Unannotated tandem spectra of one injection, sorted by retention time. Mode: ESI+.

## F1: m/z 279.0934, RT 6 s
strong (>30%): 279.0908 98.9757 158.9957 159.0324 149.0233 201.0458
medium (5-30%): 219.0521 219.0164 219.0957 218.9239 205.0808
weak (<5%): 116.9898 171.0386 260.9657 173.0571 219.0760 128.0595 54.9914 99.0048 162.9291 158.0160 152.9063

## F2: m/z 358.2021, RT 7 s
strong (>30%): 341.0942 256.9639
medium (5-30%): 358.2016 298.9557 196.9174 152.0619 165.0669
weak (<5%): 265.0622 247.0543 167.0831 214.9547 215.0269 313.1391 229.0422 228.0948

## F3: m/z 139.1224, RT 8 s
strong (>30%): 139.1250
medium (5-30%): 97.0748
weak (<5%): 56.0493 93.0698

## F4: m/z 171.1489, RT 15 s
strong (>30%): 55.0598 129.0579
medium (5-30%): 72.0418 94.0612 72.0520

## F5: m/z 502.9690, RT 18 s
strong (>30%): 502.9709 497.2945
medium (5-30%): 89.0589 133.0883 87.0456 375.1967 300.1862 455.2439 103.0374 195.1223 177.1160 113.0603
weak (<5%): 485.9337 473.2674 155.0710

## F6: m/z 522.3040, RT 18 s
strong (>30%): 522.3090
medium (5-30%): 510.9582 239.1489 516.6131 103.0396 89.0664
weak (<5%): 175.0974 505.3228 111.0471 243.1114

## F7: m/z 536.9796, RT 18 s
strong (>30%): 536.9839 531.3054
medium (5-30%): 133.0874 532.5693 89.0616 525.3050 103.0407 283.1783 528.2802 87.0467 177.1165 239.1550 191.0872 327.1961 287.1469 531.6398 531.0151 525.6266 459.2654 195.1192 371.2213 157.0847

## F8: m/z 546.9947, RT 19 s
strong (>30%): 546.9962 541.3177 538.8085
medium (5-30%): 89.0628 535.6387 283.1760 133.0857 177.1094 541.6554 530.2868 529.7961 529.9646 371.2322 327.2046 287.1552 415.2527 432.2773 535.9751 419.2230 103.0389 538.3039 113.0598

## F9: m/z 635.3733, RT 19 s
strong (>30%): 635.3735 626.8618
medium (5-30%): 133.0857 618.3450 630.8831 89.0614 629.3712 177.1141 626.6290 287.1487 239.1506 618.0241
weak (<5%): 623.6988 507.2769 331.1731 371.2246 503.3091 327.2036 629.7158 375.2007 283.1712 415.2487

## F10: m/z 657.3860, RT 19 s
strong (>30%): 657.3866 648.8749
medium (5-30%): 640.3584 133.0864 652.8969
weak (<5%): 89.0612 177.1108 648.6463 327.2003 415.2593 649.3778 283.1725 239.1468 655.2908 419.2294 385.2043 459.2755 221.1361 371.2241 507.2839 155.0709 341.1792

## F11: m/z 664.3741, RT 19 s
strong (>30%): 664.3814
medium (5-30%): 655.8628 658.7344 133.0854 647.3514 177.1161 653.3798
weak (<5%): 653.0526 89.0616 647.3956 659.0682 375.2056 327.1970 239.1466 111.0424 239.1576 137.0577 283.1812 435.2307 385.2250 371.2330 658.6999

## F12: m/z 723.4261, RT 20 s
strong (>30%): 723.4319
medium (5-30%): 714.9158 717.4281 706.3925 133.0837 717.7652 177.1128 711.7517
weak (<5%): 718.0895 327.2051 712.0875 89.0613 507.2884 463.2563 715.4151 503.3050 287.1522 221.1397 415.2618 459.2859 718.1320 155.0693

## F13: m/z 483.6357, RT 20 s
strong (>30%): 477.9438 472.2713 133.0807 466.9237 371.2183 89.0576
medium (5-30%): 239.1352 457.2572 283.1598 415.2360 327.1873 474.7581 243.1237 478.2806 177.1069 195.1070 371.2039 459.2622 466.2622 461.2018 221.1290 137.0497

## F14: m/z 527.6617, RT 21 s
strong (>30%): 521.9860 521.5912 527.6588 521.9287 516.3168 177.1111 133.0900
medium (5-30%): 89.0615 498.2541 497.2281 521.2780 371.2358 522.3127 221.1428 134.0928 133.0818 459.2745 375.2104 306.1776 503.3032 522.3313
weak (<5%): 87.0441

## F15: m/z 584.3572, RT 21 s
strong (>30%): 584.3536 575.8444
medium (5-30%): 567.3359 133.0876 89.0615 582.4047 567.3195 283.1691 177.1110 195.1162 331.1839 545.3264
weak (<5%): 243.1213 486.7227 292.8636 415.2402 459.2729

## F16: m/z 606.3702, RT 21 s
strong (>30%): 606.3763 597.8536 597.2160
medium (5-30%): 133.0840 589.3443 589.3255 177.1111 294.8733 470.2632 419.2331 283.1778 331.1716 327.2043 89.0624 415.2546 243.1191 336.6961 598.3461

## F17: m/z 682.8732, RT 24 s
strong (>30%): 682.8734 674.3623
medium (5-30%): 453.2141 541.2686 584.7134 497.2201 633.8461 133.0831
weak (<5%): 321.1330 486.7040 270.8340 365.1461 621.3279 599.2890 330.9520 177.1202 292.8769 585.2938 277.1087 89.0633 89.0587 584.6742

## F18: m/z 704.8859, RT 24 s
strong (>30%): 704.8829 696.3712
medium (5-30%): 606.7336
weak (<5%): 585.3057 136.9349 644.7015 625.7739 606.2974 112.8940 89.0611 541.2537 426.7686 270.8247 268.8262 606.7892 585.2750

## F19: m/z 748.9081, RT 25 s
strong (>30%): 748.9103
medium (5-30%): 740.4060 688.6863 650.8152 649.8235
weak (<5%): 739.8141 728.6719 629.3130 176.8686 699.7708 133.0818 497.2130 541.2691 497.2339 453.2188 423.1551 581.2495 89.0633 365.1685 550.8162 523.2591 292.8902

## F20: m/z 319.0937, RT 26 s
strong (>30%): 319.0940
medium (5-30%): 138.9402 136.9405 220.9434 236.9124 218.9449
weak (<5%): 94.9289 274.9106 220.8956 160.8994 220.9669 234.9072 221.0411 176.8734 122.9270 136.9835

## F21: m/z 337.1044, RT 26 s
strong (>30%): 337.1047 136.9402
medium (5-30%): 176.8831 136.9777 178.8765 138.9396 172.9083 292.8841 255.0719 292.9095 112.8972 239.0847 140.9381
weak (<5%): 114.8932

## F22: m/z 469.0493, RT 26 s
strong (>30%): 469.0458
medium (5-30%): 463.2827
weak (<5%): 283.1679 112.8927 177.1177

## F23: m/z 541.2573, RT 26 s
strong (>30%): 541.2629
medium (5-30%): 532.2980 376.9399 133.0818 443.1630 361.1017 261.1101 218.9544
weak (<5%): 89.0629 376.9248 278.9479

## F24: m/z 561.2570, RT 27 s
strong (>30%): 561.2595
medium (5-30%): 236.9149
weak (<5%): 305.2201 281.1149 555.2728 425.1588

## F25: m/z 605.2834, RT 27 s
strong (>30%): 425.1372 605.2816

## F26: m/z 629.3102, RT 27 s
strong (>30%): 629.3101
medium (5-30%): 611.8539 620.3647 425.1384 569.1287 499.2724
weak (<5%): 427.1560 133.0845 620.8675 89.0639 487.0567

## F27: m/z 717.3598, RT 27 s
strong (>30%): 717.3658 425.1364
medium (5-30%): 708.9162 708.4191 331.1706
weak (<5%): 677.9109 133.0872 699.9024 305.2151 89.0569 711.4155 427.1429

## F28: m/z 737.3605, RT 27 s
strong (>30%): 737.3578 425.1343
medium (5-30%): 720.3964
weak (<5%): 351.1221

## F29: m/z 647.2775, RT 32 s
strong (>30%): 409.1632 453.1676
medium (5-30%): 437.1983 233.0756 587.0501
weak (<5%): 527.0546 455.1611 455.1957

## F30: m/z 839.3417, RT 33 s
strong (>30%): 453.1679
medium (5-30%): 425.1367 839.3388

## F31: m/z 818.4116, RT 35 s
strong (>30%): 415.2122 432.2385
medium (5-30%): 387.1797 818.4106 404.2078 119.0851 281.1381
weak (<5%): 135.0800 267.1231

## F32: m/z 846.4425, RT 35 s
strong (>30%): 415.2122 432.2390
medium (5-30%): 846.4442 119.0856 281.1389
weak (<5%): 135.0805

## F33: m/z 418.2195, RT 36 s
strong (>30%): 418.2208 120.0892 119.0846
medium (5-30%): 121.0898
weak (<5%): 137.0942 117.0707 116.0559 133.0709

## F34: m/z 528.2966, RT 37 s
strong (>30%): 415.2087 468.1498 468.1337
medium (5-30%): 454.1729 119.0856 528.3031 528.2905 190.0145 204.0334
weak (<5%): 454.1642 394.0886 290.0385

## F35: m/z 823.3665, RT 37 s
strong (>30%): 437.1922
medium (5-30%): 823.3685 409.1581
weak (<5%): 435.8207 453.1643

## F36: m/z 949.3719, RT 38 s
strong (>30%): 453.1665 949.3621 535.1748
medium (5-30%): 889.3397
weak (<5%): 889.3082

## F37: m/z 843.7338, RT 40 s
strong (>30%): 453.1614
medium (5-30%): 455.1619 455.1885 432.2495 416.2102 456.1498 456.1652 429.3158 429.0760 415.2094 429.2324
weak (<5%): 826.5954 429.3421

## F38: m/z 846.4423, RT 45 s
strong (>30%): 415.2118
medium (5-30%): 432.2385 846.4407 119.0859 281.1381
weak (<5%): 135.0807

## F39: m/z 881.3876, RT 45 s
strong (>30%): 467.1825
medium (5-30%): 453.1662 881.3827
weak (<5%): 416.2115 415.2100 437.1914 495.1542

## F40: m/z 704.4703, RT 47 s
strong (>30%): 290.2693 289.2286
medium (5-30%): 290.2313 140.1414
weak (<5%): 704.4615 242.2466 230.1148

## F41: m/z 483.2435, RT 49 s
strong (>30%): 483.2466 69.0475
medium (5-30%): 415.2039 119.0872 423.1616
weak (<5%): 415.2217 189.0290

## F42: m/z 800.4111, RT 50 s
strong (>30%): 415.2102 369.1836 432.2364
medium (5-30%): 386.2116 800.4005 313.1167 119.0855 281.1384
weak (<5%): 454.1702 438.2032 453.1646 386.1558

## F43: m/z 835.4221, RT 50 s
strong (>30%): 421.2176 835.4131 437.1954
weak (<5%): 451.2115

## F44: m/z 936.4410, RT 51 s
strong (>30%): 415.2118 936.4385 449.1501 432.2396
medium (5-30%): 505.2135 393.0882 522.2457 119.0866 437.1909 522.2337 281.1366
weak (<5%): 919.4033 522.1694 337.0218

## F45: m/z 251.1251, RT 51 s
strong (>30%): 133.0661 251.1270
medium (5-30%): 149.0270 79.0554 105.0684

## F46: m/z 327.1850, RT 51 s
strong (>30%): 98.9839 327.1859 174.9992 215.0210 251.0079 251.0424
medium (5-30%): 168.0571 228.0983 152.0624 233.0344 153.0665 250.9982 174.9865 175.0110 80.9731 51.0258

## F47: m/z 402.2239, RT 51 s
strong (>30%): 133.0648 251.1275
medium (5-30%): 385.2035 402.2289 171.1175 235.1322 339.1873
weak (<5%): 321.1908 105.0704 367.1924 151.0732 156.0917 189.1304

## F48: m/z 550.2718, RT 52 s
strong (>30%): 550.2690
medium (5-30%): 449.1448 494.2018 393.0859 337.0234
weak (<5%): 260.9954 533.2173 490.1333 416.0556 505.2068 505.2229 105.0689 189.1677 57.0723

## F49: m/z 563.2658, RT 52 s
strong (>30%): 563.2668
medium (5-30%): 459.1808 59.0637 503.1769
weak (<5%): 507.1962

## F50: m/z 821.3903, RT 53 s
strong (>30%): 437.1938 407.1820 821.3851
medium (5-30%): 453.1650 407.1385
weak (<5%): 479.2506

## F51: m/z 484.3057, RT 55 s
strong (>30%): 484.3018 88.1131
medium (5-30%): 100.1149

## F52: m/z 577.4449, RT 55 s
strong (>30%): 289.2266
medium (5-30%): 140.1431 577.4498
weak (<5%): 495.2048

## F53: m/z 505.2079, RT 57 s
strong (>30%): 393.0833 449.1393
medium (5-30%): 393.1040 337.0330
weak (<5%): 338.9240

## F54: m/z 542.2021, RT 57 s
strong (>30%): 525.1829 469.1171
medium (5-30%): 337.0253 413.0647 413.0438 524.8837
weak (<5%): 489.1367

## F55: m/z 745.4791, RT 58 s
strong (>30%): 289.2290 416.2166 415.2129
medium (5-30%): 433.2405 432.2385 745.4765 119.0868 140.1421 120.0911 314.1455
weak (<5%): 281.1419 163.0791 386.2072 252.1261 140.1548 135.0773 313.1225 447.2310 433.2097 133.0674 313.1455

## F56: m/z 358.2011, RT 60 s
strong (>30%): 358.1990 341.0913
medium (5-30%): 313.1411 205.0870 256.9646 149.0233 135.0903 91.0519
weak (<5%): 149.0165 229.0508 120.0706 239.0627 221.1190 149.0391 175.1104

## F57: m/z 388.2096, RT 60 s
strong (>30%): 371.2012 388.2141 315.1341
medium (5-30%): 175.0161 327.9414 221.1599
weak (<5%): 157.0943

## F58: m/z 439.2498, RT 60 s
strong (>30%): 119.0870 261.1097
medium (5-30%): 133.0602 316.9232 214.9576 274.9866 172.9432 439.2462 91.0593

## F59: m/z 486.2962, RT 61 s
strong (>30%): 486.2976
medium (5-30%): 383.1060 426.1277 119.0876 88.1105 100.1105

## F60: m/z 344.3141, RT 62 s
strong (>30%): 327.0798
medium (5-30%): 327.0084 98.9843 215.0281 250.9990 251.0492 233.0439 344.3169 152.0630
weak (<5%): 163.0774 164.0794 168.0597 174.9962 151.0533 228.0934 153.0701

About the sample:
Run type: pooled QC
Method: positive ion mode
Dataset: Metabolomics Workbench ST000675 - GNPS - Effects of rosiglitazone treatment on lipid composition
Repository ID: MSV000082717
